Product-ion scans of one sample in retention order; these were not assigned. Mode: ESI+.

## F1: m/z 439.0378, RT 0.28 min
> 25 % | 365.1052, 203.0518
≤ 25 % | 382.0869, 381.0764, 367.1111, 366.1086, 204.0557, 185.0416, 98.9188, 96.9219

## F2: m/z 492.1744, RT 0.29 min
> 25 % | 150.0580, 133.0314
≤ 25 % | 152.0541, 151.0605, 135.0288, 134.0337, 105.0531, 104.0531, 102.0552

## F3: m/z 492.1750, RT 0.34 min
> 25 % | 150.0581, 133.0316
≤ 25 % | 152.0541, 151.0608, 135.0269, 134.0347, 106.0485, 105.0556, 104.0528, 102.0549

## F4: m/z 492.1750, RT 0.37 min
> 25 % | 150.0582, 133.0314
≤ 25 % | 152.0543, 151.0610, 135.0281, 134.0348, 106.0491, 105.0559, 104.0528, 102.0549

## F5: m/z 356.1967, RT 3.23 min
> 25 % | 234.1488, 216.1368
≤ 25 % | 235.1510, 219.1147, 217.1391, 206.1516, 201.1158, 192.1381, 192.1038, 192.0754, 191.1318, 189.0854, 188.1077, 180.1055, 179.0938, 176.1088, 164.1084, 164.0701, 163.1001, 162.0923, 151.0613, 150.0929, 150.0498, 148.0764, 137.0811, 136.0771

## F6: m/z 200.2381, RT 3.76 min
> 25 % | 174.0910
≤ 25 % | 200.2379, 175.0939, 173.0831, 159.0672, 158.0616, 146.0954, 145.0891, 131.0736, 130.0646, 103.0596

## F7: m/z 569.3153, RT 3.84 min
> 25 % | 569.3136
≤ 25 % | 546.0719, 409.0164, 384.9897, 384.0150, 367.0040, 366.0074, 363.0379, 362.0012, 361.0027, 342.9883, 271.0607

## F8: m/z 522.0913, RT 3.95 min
> 25 % | 481.1095, 277.0470, 255.0657
≤ 25 % | 482.1115, 455.0601, 439.1045, 295.0552, 278.0525, 256.0628

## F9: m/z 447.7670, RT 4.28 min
> 25 % | 446.2104, 445.2036, 333.0796, 177.1122, 89.0614
≤ 25 % | 144.0770, 133.0841

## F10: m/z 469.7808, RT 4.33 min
> 25 % | 271.0587, 133.0850
≤ 25 % | 221.1366, 218.0988, 177.1125, 144.0741

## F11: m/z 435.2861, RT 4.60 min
> 25 % | 123.0549
≤ 25 % | 433.2635, 189.1120, 125.0962, 124.0589, 95.0860, 91.0543

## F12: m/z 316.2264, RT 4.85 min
> 25 % | 316.2291, 260.1632, 218.1519, 202.1237
≤ 25 % | 261.1663, 258.1905, 242.1565, 217.1416, 204.1002, 203.1270, 189.1105, 178.1218, 176.0721, 149.0826, 149.0577, 134.0586, 105.0341

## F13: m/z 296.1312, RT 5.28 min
> 25 % | 202.1221, 201.1142
≤ 25 % | 217.1405, 216.1383, 204.1284, 203.1253, 189.1061, 188.1066, 187.1005, 186.0917, 175.0927, 174.0896, 173.0844, 172.0749, 159.1015, 157.0897, 145.0881

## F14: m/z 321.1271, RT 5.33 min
> 25 % | 241.1324
≤ 25 % | 321.1281, 242.1347, 227.1132, 226.1038, 225.1023, 199.0921, 188.1024, 187.1214, 173.0780, 160.1116, 146.0602

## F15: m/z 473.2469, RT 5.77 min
> 25 % | 473.2474, 394.2614, 380.2421, 379.2384
≤ 25 % | 396.2666, 395.2654, 393.2538, 381.2450, 365.2230, 352.2103, 351.2072, 339.2038, 338.1961, 337.1910, 324.1809, 323.1759, 310.1655, 309.1590, 291.1482, 257.1744, 256.1697, 242.1537, 217.1467, 204.1375, 202.1220, 178.1224, 177.1144, 162.0910

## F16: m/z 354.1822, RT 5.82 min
> 25 % | 216.1383, 201.1141
≤ 25 % | 309.1595, 217.1444, 202.1198, 189.1070, 188.1060, 186.0921, 174.0925

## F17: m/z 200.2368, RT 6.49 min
> 25 % | 174.0907
≤ 25 % | 200.2372, 175.0950, 173.0829, 159.0663, 158.0589, 146.0941, 145.0879, 144.0793, 131.0713, 130.0626

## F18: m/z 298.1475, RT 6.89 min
> 25 % | 242.0849, 163.0983
≤ 25 % | 298.1443, 296.1279, 282.2816, 244.0886, 243.0894, 217.1457, 204.1397, 202.1206, 164.1012, 135.0682, 134.0587

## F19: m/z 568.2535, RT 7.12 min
> 25 % | 473.2432, 472.2407, 393.2543, 337.1914
≤ 25 % | 474.2442, 472.1421, 471.2342, 471.1904, 459.2204, 458.2230, 457.2155, 394.2605, 393.1751, 392.2440, 378.2273, 377.2220, 338.1953, 335.1769, 321.1591

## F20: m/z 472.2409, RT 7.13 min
> 25 % | 393.2547, 337.1916
≤ 25 % | 472.2393, 458.2199, 457.2160, 401.1610, 395.2607, 394.2562, 378.2294, 377.2215, 364.2159, 363.2085, 349.1940, 339.1980, 338.1935, 321.1619, 308.1531, 292.1544, 277.1292, 256.1729

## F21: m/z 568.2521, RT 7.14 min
> 25 % | 473.2421, 472.2408, 393.2558, 337.1909
≤ 25 % | 474.2361, 471.2321, 458.2192, 457.2161, 394.2560, 392.2487, 378.2350, 377.2230, 338.1986, 335.1734, 321.1614

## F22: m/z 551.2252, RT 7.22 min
> 25 % | 551.2242, 472.2412, 458.2191, 457.2161
≤ 25 % | 474.2392, 473.2374, 471.2350, 459.2195, 443.1907, 430.1872, 429.1835, 417.1758, 416.1710, 415.1705, 401.1519, 322.1523, 280.1022, 256.1013, 204.1380, 177.1142, 162.0910

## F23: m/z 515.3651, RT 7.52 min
> 25 % | 515.3641, 459.3023
≤ 25 % | 513.3475, 500.3421, 461.3113, 460.3063, 457.2915

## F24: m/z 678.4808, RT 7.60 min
> 25 % | 678.4833, 661.4614, 291.2337, 247.2060, 184.0739, 177.1152, 133.0860, 89.0596
≤ 25 % | 662.4570, 661.4099, 499.3342, 335.2585, 317.2477, 292.2329, 279.1682, 273.2192, 265.1758, 248.2102, 221.1362, 175.0960, 165.0923, 149.0957, 147.0795, 131.0666, 121.0626, 85.1029

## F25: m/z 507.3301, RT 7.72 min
> 25 % | 507.3308
≤ 25 % | 505.4380

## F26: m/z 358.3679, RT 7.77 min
> 25 % | 358.3662
≤ 25 % | 340.3614, 247.0903, 184.0762, 106.0874, 102.0904

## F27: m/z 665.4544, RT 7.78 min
> 25 % | 622.0298, 184.0731
≤ 25 % | 665.4528, 663.4591, 623.0346, 185.0779

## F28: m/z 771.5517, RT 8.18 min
> 25 % | 771.5482, 769.5374, 227.1288, 123.0558
≤ 25 % | 769.4659, 672.4880, 671.4866, 654.4883, 614.4866, 613.4821, 611.4788, 596.4797, 595.4811, 515.4081, 507.3701, 435.3407, 352.2618, 351.2574, 338.2810, 337.2755, 278.2151, 277.2153, 228.1293, 184.0737, 171.1033, 161.1351, 124.0601, 95.0848

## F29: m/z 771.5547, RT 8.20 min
> 25 % | 771.5521, 227.1281, 123.0555
≤ 25 % | 769.5319, 672.4943, 671.4841, 654.4803, 613.4885, 612.4754, 611.4697, 596.4789, 595.4714, 515.4164, 507.3729, 435.3421, 352.2605, 351.2523, 338.2763, 337.2760, 277.2168, 263.2332, 189.1101, 184.0734, 179.1482, 147.1167, 124.0605, 99.0775, 81.0706

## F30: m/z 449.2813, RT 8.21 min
> 25 % | 432.2730, 431.2698, 401.2236
≤ 25 % | 449.2813, 433.2734, 416.2438, 415.2404, 402.2196, 388.2115, 387.2127, 375.2135, 360.3240, 217.1499, 216.1386, 201.1258

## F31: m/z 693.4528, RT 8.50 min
> 25 % | 693.4529, 596.4809, 595.4710, 184.0739
≤ 25 % | 691.4680, 690.4743, 675.4349, 613.4860, 597.4849, 540.4583, 539.4503, 522.4358, 521.4307, 185.0709, 173.0221

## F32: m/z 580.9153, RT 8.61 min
> 25 % | 447.2981, 175.1334, 117.0901

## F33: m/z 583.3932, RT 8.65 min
> 25 % | 583.3953
≤ 25 % | 447.2975

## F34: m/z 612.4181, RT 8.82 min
> 25 % | 612.4152

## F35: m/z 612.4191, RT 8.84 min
> 25 % | 612.9181, 612.4127

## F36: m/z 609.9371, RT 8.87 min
> 25 % | 447.2923, 283.2605, 175.1336

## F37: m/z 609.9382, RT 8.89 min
> 25 % | 283.2635, 175.1312

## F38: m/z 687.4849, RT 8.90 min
> 25 % | 687.4814
≤ 25 % | 685.9642, 685.4745, 684.4509, 391.2354, 335.2207

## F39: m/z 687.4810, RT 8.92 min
> 25 % | 687.4828
≤ 25 % | 685.9602, 685.4711, 684.4658, 391.2473, 375.2514, 351.2182, 335.2176, 184.0744

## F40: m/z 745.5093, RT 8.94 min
> 25 % | 745.5076, 184.0735
≤ 25 % | 743.9843, 603.5360, 589.4858, 351.2516, 337.2792, 313.2783, 311.2902, 310.2819, 309.2795, 308.3016, 185.0766, 133.0851

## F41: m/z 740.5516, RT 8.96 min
> 25 % | 309.2787, 184.0748
≤ 25 % | 740.5568, 687.4919, 599.5005, 353.3039, 311.2849, 310.2853, 184.0354, 177.1135, 133.0873

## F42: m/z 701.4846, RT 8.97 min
> 25 % | 701.4832
≤ 25 % | 699.4543, 603.5463, 310.2834, 309.2776, 184.0738

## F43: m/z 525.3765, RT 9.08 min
> 25 % | 525.3787
≤ 25 % | 523.3675, 522.5948

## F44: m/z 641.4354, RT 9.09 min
> 25 % | 641.4349
≤ 25 % | 639.4476

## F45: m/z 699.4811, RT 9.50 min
> 25 % | 699.4778
≤ 25 % | 603.5359, 599.4974, 389.2518, 184.0737, 175.1302, 117.0891

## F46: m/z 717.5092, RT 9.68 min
> 25 % | 576.5115, 575.5048, 184.0734
≤ 25 % | 713.9728, 601.5229, 599.4280, 577.5113, 574.4935, 573.4899, 563.3759, 337.2695, 306.2810, 282.2800, 263.2386, 245.2282, 239.2358, 175.1342, 123.1162, 117.0907, 115.0734, 109.1009, 99.0819

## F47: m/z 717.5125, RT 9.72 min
> 25 % | 576.5085, 575.5031
≤ 25 % | 713.9714, 621.4928, 577.5122, 573.4911, 447.2933, 389.2509, 313.2726, 306.2820, 282.2837, 239.2378, 184.0735, 175.1330, 117.0924

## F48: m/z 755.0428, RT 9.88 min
> 25 % | 184.0737
≤ 25 % | 752.5499, 737.4952, 655.4882, 615.4969, 597.4862, 389.2513, 341.3023, 324.3045, 323.2915, 310.2780, 309.2852, 277.2120, 185.0747, 175.1317, 118.0951, 117.0908, 115.0775

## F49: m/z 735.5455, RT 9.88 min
> 25 % | 184.0729
≤ 25 % | 733.5745, 717.4414, 620.4838, 619.4827, 599.5116, 597.4881, 595.4749, 575.4966, 233.1803, 185.0760, 175.1349, 108.0820, 99.0816

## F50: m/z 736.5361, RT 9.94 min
> 25 % | 736.5356
≤ 25 % | 734.5774, 734.4329, 733.5197, 733.4785, 718.4455, 717.4526, 620.4797, 619.4749, 619.4186, 601.5284, 598.4938, 597.4913, 593.5056, 592.5063, 591.5054, 575.4988, 574.4921, 309.2851, 306.2820, 282.2768, 184.0728, 175.1383, 120.9664, 117.0892

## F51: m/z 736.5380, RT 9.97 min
> 25 % | 736.5365
≤ 25 % | 734.9736, 734.5575, 734.4858, 733.9683, 733.5617, 733.4741, 733.1621, 718.4549, 717.4500, 637.4811, 620.4800, 619.4729, 598.4864, 597.4924, 593.5228, 592.5005, 591.4966, 576.5053, 575.4874, 574.4944, 313.2707, 282.2803, 261.2195, 184.0744, 120.9657, 109.1023, 87.0465

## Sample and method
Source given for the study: food metagenome
Mass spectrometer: maXis
Method: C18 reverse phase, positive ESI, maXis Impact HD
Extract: ethanol-water
Material: food
Study: GFOP - Food - Plate1-26;28
Repository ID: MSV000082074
